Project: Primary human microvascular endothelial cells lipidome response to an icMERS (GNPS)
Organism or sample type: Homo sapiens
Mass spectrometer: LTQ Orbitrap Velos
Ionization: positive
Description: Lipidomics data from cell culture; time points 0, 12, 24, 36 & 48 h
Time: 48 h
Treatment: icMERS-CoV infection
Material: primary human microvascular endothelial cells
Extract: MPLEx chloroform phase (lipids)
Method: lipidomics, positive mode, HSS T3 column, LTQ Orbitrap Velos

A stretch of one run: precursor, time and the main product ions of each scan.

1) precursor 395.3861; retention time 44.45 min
strong (>30%): 95.085 97.100 109.101 111.116 123.116 125.095 149.132 151.147 395.385
medium (5-30%): 107.085 121.101 125.132 137.132 191.178

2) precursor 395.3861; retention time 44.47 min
strong (>30%): 359.401 377.401
medium (5-30%): 95.122 97.115 109.103 111.096 123.161 149.163 151.196 167.167 177.182 191.203 319.398 339.316

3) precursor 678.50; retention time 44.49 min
strong (>30%): 184.016
medium (5-30%): 321.304 339.967 524.132 538.161 552.157 566.204 580.184 594.183 622.396 660.501 661.521
weak (<5%): 510.103 608.356

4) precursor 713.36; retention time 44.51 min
strong (>30%): 696.195
medium (5-30%): 184.053 650.358 654.447
weak (<5%): 309.352 339.409 626.246 655.559 657.457 678.456 694.569

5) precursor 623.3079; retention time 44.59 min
strong (>30%): 455.196 511.259
medium (5-30%): 399.134 567.321
weak (<5%): 95.085 227.200 322.012

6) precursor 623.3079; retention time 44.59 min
strong (>30%): 567.313
medium (5-30%): 267.236 511.238 606.146
weak (<5%): 321.983 567.960

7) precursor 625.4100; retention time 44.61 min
strong (>30%): 517.392 533.381 607.443
medium (5-30%): 251.068 339.398 341.134 411.348 503.421 515.391 568.480 569.402 608.429
weak (<5%): 201.092 387.247

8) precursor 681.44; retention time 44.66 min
strong (>30%): 663.581 664.518
medium (5-30%): 184.115 341.319 342.135 419.443 549.338 605.490 607.651 621.607 623.500 625.543 636.692 673.269

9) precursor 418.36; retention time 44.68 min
strong (>30%): 400.290 401.259
medium (5-30%): 123.103 138.159 149.056 255.174 300.158 308.371 362.251 363.283 373.253 383.333 402.289 403.452

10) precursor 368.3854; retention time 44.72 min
strong (>30%): 270.260 284.329 312.248 350.352
medium (5-30%): 102.111 310.360 311.146 313.082 324.335 332.382 340.351 351.411 353.276 354.144

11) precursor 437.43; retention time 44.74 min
strong (>30%): 419.403
medium (5-30%): 109.150 111.076 123.154 125.069 137.079 151.112 191.193 335.401 377.360 391.342 392.313 393.386 401.388

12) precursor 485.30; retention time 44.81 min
strong (>30%): 467.472 468.423
medium (5-30%): 229.168 247.261 340.390 425.339 428.840 429.467 439.462 440.527 443.426 449.503 450.478 466.499

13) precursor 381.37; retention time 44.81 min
strong (>30%): 97.101 109.100 111.116 123.116 137.132 151.147 267.267 325.097 363.361
medium (5-30%): 115.086 125.132 165.163 177.163 181.158

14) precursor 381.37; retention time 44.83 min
strong (>30%): 363.347
medium (5-30%): 267.223 283.337 297.253 325.189 335.350 345.364 349.333 364.338
weak (<5%): 115.115 137.152 227.189 241.237 255.300

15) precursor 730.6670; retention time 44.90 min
strong (>30%): 184.072
medium (5-30%): 95.134 131.929 154.191 207.997 284.330 340.004 376.446 393.320 598.517 643.228 672.710

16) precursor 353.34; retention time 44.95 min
strong (>30%): 285.300 335.323
medium (5-30%): 111.118 123.079 151.113 269.337 283.299 295.345 297.159 317.338 336.399

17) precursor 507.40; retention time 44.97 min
strong (>30%): 489.463
medium (5-30%): 451.290 461.476 471.474 490.458
weak (<5%): 183.191 329.383 419.484 447.399 448.386 449.508 460.519 475.576 488.302

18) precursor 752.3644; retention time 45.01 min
strong (>30%): 626.687 694.566 716.867 734.631 735.635
medium (5-30%): 184.135 487.723 611.572 620.527 625.646 647.511 692.462 693.553 717.646

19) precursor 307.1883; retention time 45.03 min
strong (>30%): 149.024 167.038 289.253
medium (5-30%): 141.128 251.045
weak (<5%): 57.019

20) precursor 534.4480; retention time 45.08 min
strong (>30%): 516.444 517.473
medium (5-30%): 308.310 447.300 476.484 478.298 479.289 498.599 499.418
weak (<5%): 266.281 322.378 404.427 434.472 475.501

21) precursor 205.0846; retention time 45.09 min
strong (>30%): 149.132 163.996 177.089 205.086
medium (5-30%): 145.061 159.081 164.851 193.995

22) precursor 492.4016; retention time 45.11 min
strong (>30%): 448.385
medium (5-30%): 447.336 475.499
weak (<5%): 433.433 437.338

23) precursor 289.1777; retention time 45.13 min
strong (>30%): 106.086 121.101 142.188 170.966 177.160 192.881 228.201 248.297 289.178
medium (5-30%): 107.082 111.001 163.112 166.057

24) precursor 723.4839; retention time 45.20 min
strong (>30%): 540.472
medium (5-30%): 146.981 184.072 500.480 664.465
weak (<5%): 280.262 518.488

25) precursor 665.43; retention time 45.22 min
strong (>30%): 340.355 540.472 541.475 591.355 647.419
medium (5-30%): 146.981 227.199 326.341 497.236 535.295 551.328 553.297 553.349 607.390

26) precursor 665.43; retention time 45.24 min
strong (>30%): 609.408 647.498
medium (5-30%): 326.382 340.381 541.507 591.440
weak (<5%): 553.343 607.544

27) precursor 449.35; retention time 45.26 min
strong (>30%): 85.091 99.102 141.139 142.125 289.084 290.187 291.172 431.432
medium (5-30%): 100.096 143.129 307.236 308.224 309.183 391.482

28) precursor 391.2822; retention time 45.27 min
strong (>30%): 113.085 148.998 279.125
medium (5-30%): 71.079 166.988 261.113 373.359
weak (<5%): 123.142 163.163 205.213 260.324 289.260 333.376 335.283

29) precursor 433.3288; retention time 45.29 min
strong (>30%): 127.120 141.115 149.025 275.154 289.167 415.456
medium (5-30%): 99.135 293.212 307.202 375.405 416.426
weak (<5%): 167.101 181.183 321.215

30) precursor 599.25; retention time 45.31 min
strong (>30%): 225.207 543.395 580.567 581.660 582.313
medium (5-30%): 227.245 311.320 339.966 398.820 487.488 525.422 542.538 563.563
weak (<5%): 538.685

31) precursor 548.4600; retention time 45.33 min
strong (>30%): 493.163 530.487 531.440
medium (5-30%): 210.176 308.348 437.059 488.358 490.467 503.356 512.505 513.415
weak (<5%): 211.218 362.309 502.384

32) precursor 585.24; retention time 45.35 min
strong (>30%): 472.532 529.314 567.481 568.215
medium (5-30%): 211.141 340.208 445.500 446.498 473.477 522.512 525.302 549.554 566.440 576.940

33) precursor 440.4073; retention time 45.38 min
strong (>30%): 340.388
medium (5-30%): 283.294 300.310 384.368
weak (<5%): 341.021 422.448 423.421

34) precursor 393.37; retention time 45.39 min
strong (>30%): 95.085 97.100 109.100 111.116 113.059 123.116 137.132 151.147 165.163 179.179 183.137 375.360 393.371
medium (5-30%): 165.127

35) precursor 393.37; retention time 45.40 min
strong (>30%): 375.405
medium (5-30%): 225.196 239.176 249.243 253.247 267.225 281.255 295.290 309.275 323.327 337.386 347.398 357.395 376.296

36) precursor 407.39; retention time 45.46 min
strong (>30%): 389.427
medium (5-30%): 183.090 225.170 239.204 253.215 267.293 281.266 295.149 309.273 323.280 337.395 351.330 361.414 371.372

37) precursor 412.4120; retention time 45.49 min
strong (>30%): 377.377 394.485
medium (5-30%): 123.083 167.134 352.429 366.342 395.372 412.411
weak (<5%): 125.158 301.072 351.419 356.384 359.387

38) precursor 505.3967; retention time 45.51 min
strong (>30%): 487.477
medium (5-30%): 279.284 447.501 448.745 469.452 488.474
weak (<5%): 122.985 138.054 208.914 235.262 260.916 377.427 459.548 477.525

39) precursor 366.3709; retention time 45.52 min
strong (>30%): 366.372
medium (5-30%): 95.085 97.100 109.100 111.116 114.091 121.100 123.116 128.106 135.116 149.132 163.147 331.334 349.345

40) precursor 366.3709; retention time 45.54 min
strong (>30%): 331.358 349.383
medium (5-30%): 226.255 240.256 254.298 282.344 310.334
weak (<5%): 97.095 163.171 170.203 198.189 212.207

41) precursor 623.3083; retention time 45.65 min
strong (>30%): 267.228 606.202
medium (5-30%): 322.014 567.296 604.856
weak (<5%): 249.176 563.604 603.977

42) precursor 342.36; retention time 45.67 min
strong (>30%): 342.363
medium (5-30%): 324.375
weak (<5%): 286.332 311.370 325.326

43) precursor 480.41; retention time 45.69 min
strong (>30%): 140.121 433.467 434.459
medium (5-30%): 461.508 462.446 463.379
weak (<5%): 228.124 308.370 424.294 425.293

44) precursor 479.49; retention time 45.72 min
strong (>30%): 140.115 433.440 461.470 462.377
medium (5-30%): 308.314 405.458 423.146 434.398
weak (<5%): 141.156 309.386 424.269 438.386

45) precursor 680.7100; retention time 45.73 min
strong (>30%): 184.073
medium (5-30%): 185.076 186.077 227.199
weak (<5%): 340.356 341.359

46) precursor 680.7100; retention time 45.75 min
strong (>30%): 340.379 341.390
medium (5-30%): 184.062 185.081 625.400 662.699 663.538
weak (<5%): 186.076 227.211 624.483

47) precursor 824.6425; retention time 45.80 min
strong (>30%): 227.200 255.231
medium (5-30%): 184.073
weak (<5%): 199.168 283.262

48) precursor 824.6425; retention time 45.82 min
strong (>30%): 227.170 255.178
medium (5-30%): 806.582 807.609
weak (<5%): 183.997 271.264 283.203 387.272 765.611

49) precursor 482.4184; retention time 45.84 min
strong (>30%): 465.438
medium (5-30%): 434.438
weak (<5%): 123.095 419.484 435.487 447.413 463.673

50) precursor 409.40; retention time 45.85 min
strong (>30%): 95.085 97.100 109.101 111.116 121.101 123.116 125.095 129.090 137.132 149.132 151.147 163.147 391.392
medium (5-30%): 125.132

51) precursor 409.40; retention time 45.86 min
strong (>30%): 391.365
medium (5-30%): 95.111 111.088 123.144 125.104 137.143 181.216 191.210 333.367 373.362 392.401 409.402
weak (<5%): 109.108 149.130

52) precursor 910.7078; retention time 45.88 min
strong (>30%): 283.018
medium (5-30%): 284.022 341.302 628.535 650.517
weak (<5%): 227.200 255.232 265.009 283.264 286.990 289.913 342.309 629.551 651.525

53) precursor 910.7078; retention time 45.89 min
strong (>30%): 283.011 650.592 651.592
medium (5-30%): 284.016 628.571 629.589 649.547 893.782
weak (<5%): 255.298 627.662 668.765 669.671 892.759

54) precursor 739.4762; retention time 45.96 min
strong (>30%): 184.073
medium (5-30%): 98.983 155.010 185.076 211.036 283.263 419.399 648.425
weak (<5%): 121.100 124.999 162.955 265.252 309.275 615.491

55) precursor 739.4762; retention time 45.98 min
strong (>30%): 184.164 680.491 694.418 721.736
medium (5-30%): 265.325 419.344 475.386 603.524 676.549 679.673 683.528 719.490 720.628 730.375

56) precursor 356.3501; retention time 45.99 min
strong (>30%): 294.314 326.340 338.341
medium (5-30%): 97.100 100.075 296.330 308.331 310.308 310.343 314.341 328.320
weak (<5%): 300.322 303.304 321.316

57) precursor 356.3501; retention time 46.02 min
strong (>30%): 338.398 339.359
medium (5-30%): 310.341
weak (<5%): 294.289 300.371 328.409

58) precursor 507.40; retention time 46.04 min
strong (>30%): 489.452
medium (5-30%): 451.272 461.490 471.514 490.513
weak (<5%): 349.368 351.259 447.454 448.505 449.435 460.548 462.410 474.519 488.460

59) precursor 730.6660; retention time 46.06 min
strong (>30%): 284.325
medium (5-30%): 504.426 712.632 713.556
weak (<5%): 184.062 670.698 672.605 673.493

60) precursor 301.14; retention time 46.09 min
strong (>30%): 301.139
medium (5-30%): 240.231 282.314
weak (<5%): 94.961 96.865 114.861 122.983 171.112 202.231 221.134 241.863

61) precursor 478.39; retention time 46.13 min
strong (>30%): 460.487 461.372
medium (5-30%): 140.114 308.337 423.245 433.325 459.410
weak (<5%): 154.118 210.199 380.362 405.500 422.389

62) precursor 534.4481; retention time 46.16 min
strong (>30%): 516.474 517.516
medium (5-30%): 227.254 422.682 447.473 479.272 499.344
weak (<5%): 268.218 418.507 432.234 436.313 475.824 502.501 507.592

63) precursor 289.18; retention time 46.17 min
strong (>30%): 106.085 289.180
medium (5-30%): 139.815 154.916 179.816 271.167 271.248

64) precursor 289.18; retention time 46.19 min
strong (>30%): 163.197 271.242
medium (5-30%): 122.091 135.085 177.179 187.235 205.263 214.998 227.041 229.215 233.279 243.073 272.199 273.235

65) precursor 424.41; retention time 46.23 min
strong (>30%): 406.435 407.374
medium (5-30%): 154.129 156.130 253.208 326.300 368.192 369.120 388.440 389.393 396.378
weak (<5%): 125.127 157.194 382.471

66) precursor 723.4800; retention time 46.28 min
strong (>30%): 540.472
medium (5-30%): 146.981 500.480 664.464
weak (<5%): 184.072 518.489

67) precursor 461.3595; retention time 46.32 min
strong (>30%): 141.128 155.161 191.054 209.137 289.030 303.142 307.206 321.180 443.397
medium (5-30%): 99.109 120.972 149.013 167.057 405.354

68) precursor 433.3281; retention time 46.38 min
strong (>30%): 127.112 141.134 148.986 275.087 289.067 415.405
medium (5-30%): 99.109 293.186 307.144 375.285 416.362
weak (<5%): 135.073 205.217 377.388

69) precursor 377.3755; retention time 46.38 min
strong (>30%): 377.378
medium (5-30%): 95.085 97.064 97.101 109.100 111.116 121.101 123.116 125.095 137.132 149.132 167.142 191.178 359.367

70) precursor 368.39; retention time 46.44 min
strong (>30%): 312.206 324.320 333.348 350.301 351.343 353.187
medium (5-30%): 97.128 270.227 310.331 311.270 313.208 332.369 340.290 354.225

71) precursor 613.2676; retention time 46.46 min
strong (>30%): 239.207 596.238
medium (5-30%): 339.990 594.677 595.624
weak (<5%): 557.407

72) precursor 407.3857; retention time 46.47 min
strong (>30%): 95.085 109.101 113.059 123.080 123.116 127.075 137.095 137.132 151.147 155.106 407.389
medium (5-30%): 97.100 165.163 179.142

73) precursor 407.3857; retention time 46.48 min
strong (>30%): 389.372
medium (5-30%): 197.129 211.143 225.176 239.198 253.206 267.247 281.242 295.204 309.279 323.300 337.324 351.355 361.403

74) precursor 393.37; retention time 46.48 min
strong (>30%): 95.085 97.101 109.101 111.116 123.116 137.132 151.147 165.163 179.179 183.137 375.360
medium (5-30%): 165.127 207.174 249.221

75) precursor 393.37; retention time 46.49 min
strong (>30%): 375.415
medium (5-30%): 165.175 225.203 239.233 249.271 253.208 267.242 281.283 295.302 309.280 323.336 337.307 357.400 376.313

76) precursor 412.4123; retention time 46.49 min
strong (>30%): 338.376 394.402 412.415
medium (5-30%): 95.085 97.101 109.100 111.116 123.116 298.309 301.139 326.341 352.386 382.403 393.424

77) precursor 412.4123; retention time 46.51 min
strong (>30%): 377.359 394.460 395.393
medium (5-30%): 123.134 352.349 359.327 366.387 382.451
weak (<5%): 146.120 191.208 301.188 356.430 370.344 393.682

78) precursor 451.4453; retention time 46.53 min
strong (>30%): 433.471
medium (5-30%): 109.120 111.104 123.138 137.080 140.186 151.111 193.223 378.456 434.436
weak (<5%): 97.134 139.117 391.401 395.369

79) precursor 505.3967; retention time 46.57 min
strong (>30%): 487.430
medium (5-30%): 393.209 445.350 449.376 459.536 469.467 488.576
weak (<5%): 347.115 365.439 377.416 389.460 447.414 448.427 473.690

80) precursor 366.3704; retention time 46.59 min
strong (>30%): 366.374
medium (5-30%): 95.085 97.100 109.101 111.116 114.091 121.101 123.116 128.106 135.116 149.132 163.147 331.334 349.345

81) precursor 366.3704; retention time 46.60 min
strong (>30%): 331.342 349.348
medium (5-30%): 226.169 240.243 254.242 268.295 282.298 296.271
weak (<5%): 111.113 170.179 184.162 198.148 212.181 310.303

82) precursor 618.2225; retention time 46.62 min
strong (>30%): 599.637 600.639
medium (5-30%): 361.405 506.539 558.806 559.708 560.590 561.667 562.536 572.606 573.577 581.680 582.679 601.474

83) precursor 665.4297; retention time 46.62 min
strong (>30%): 497.234 535.292 541.475 553.299 591.356 647.419
medium (5-30%): 146.981 207.137 419.395 479.227 495.264 540.469 551.328 609.364

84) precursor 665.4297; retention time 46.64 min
strong (>30%): 609.386 647.430
medium (5-30%): 541.491 591.373
weak (<5%): 553.380 607.406 648.463

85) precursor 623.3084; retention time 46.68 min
strong (>30%): 267.225 321.991 567.263 606.273
medium (5-30%): 370.999 511.331 604.681 605.624
weak (<5%): 249.183 563.576 565.448

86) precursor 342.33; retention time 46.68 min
strong (>30%): 282.314
medium (5-30%): 314.303
weak (<5%): 324.323

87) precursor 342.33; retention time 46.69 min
strong (>30%): 282.310
medium (5-30%): 324.335
weak (<5%): 314.343

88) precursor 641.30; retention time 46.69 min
strong (>30%): 529.341 585.404
medium (5-30%): 328.356
weak (<5%): 114.152 163.115 197.079 313.149 314.339 323.947 340.004 396.208 495.461 559.406 618.264

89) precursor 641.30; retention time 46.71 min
strong (>30%): 585.527 623.605
medium (5-30%): 267.225 529.276 584.833 624.341
weak (<5%): 227.163 340.084 517.446 579.197 581.599 583.546 606.656 609.570

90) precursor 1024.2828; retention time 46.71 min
strong (>30%): 227.199 255.231 283.262
weak (<5%): 340.004

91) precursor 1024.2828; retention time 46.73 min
strong (>30%): 650.294 668.280
medium (5-30%): 255.220 283.252 339.955
weak (<5%): 227.235 1007.197
